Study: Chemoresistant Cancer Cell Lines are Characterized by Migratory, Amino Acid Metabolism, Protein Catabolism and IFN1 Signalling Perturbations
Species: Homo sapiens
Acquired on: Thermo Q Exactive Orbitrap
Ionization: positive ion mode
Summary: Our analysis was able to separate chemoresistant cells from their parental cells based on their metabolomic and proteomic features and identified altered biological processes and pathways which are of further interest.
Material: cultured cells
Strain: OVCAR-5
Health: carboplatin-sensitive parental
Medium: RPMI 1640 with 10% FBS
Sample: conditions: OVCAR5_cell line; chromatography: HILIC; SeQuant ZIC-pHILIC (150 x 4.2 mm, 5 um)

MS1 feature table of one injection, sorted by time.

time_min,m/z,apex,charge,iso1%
7.70,283.1036,2.2e6,-,-
7.70,361.9620,1.4e6,-,-
7.70,146.9646,1.1e6,-,-
7.70,274.0548,1.1e6,-,-
7.71,196.0778,1.5e6,-,-
7.71,219.0798,9.0e5,-,-
7.71,131.9617,7.5e5,-,-
7.71,789.6159,6.4e5,-,-
7.73,273.0295,1.2e6,-,-
7.73,363.9601,9.9e5,-,-
7.73,336.1804,6.2e5,-,-
7.73,720.5850,5.8e5,-,-
7.73,175.1193,5.7e5,-,-
7.75,180.1023,6.3e5,-,-
7.76,124.0758,9.6e5,-,-
7.76,488.8777,5.7e5,-,-
7.76,589.6451,5.7e5,-,-
7.78,242.1130,9.2e5,-,-
7.79,146.9609,8.7e5,-,-
7.79,242.7923,7.5e5,-,-
7.81,244.2634,1.2e6,-,-
7.81,169.0689,1.2e6,-,-
7.82,447.8512,6.3e5,-,-
7.84,145.0063,1.4e6,-,-
7.84,733.5568,7.2e5,-,-
7.85,482.2147,1.1e6,-,-
7.85,151.8616,7.3e5,-,-
7.87,638.3885,1.2e6,1,48
7.87,377.1454,6.5e5,-,-
7.88,154.0612,1.0e6,-,-
7.88,333.8111,9.3e5,-,-
7.90,102.0551,1.2e6,-,-
7.90,356.2794,7.3e5,-,-
7.90,331.9886,6.2e5,-,-
7.91,144.9727,2.2e6,-,-
7.91,222.1231,1.1e6,-,-
7.91,336.1805,7.1e5,-,-
7.91,223.0963,6.3e5,-,-
7.93,481.2114,3.0e6,-,-
7.93,167.0815,6.4e5,-,-
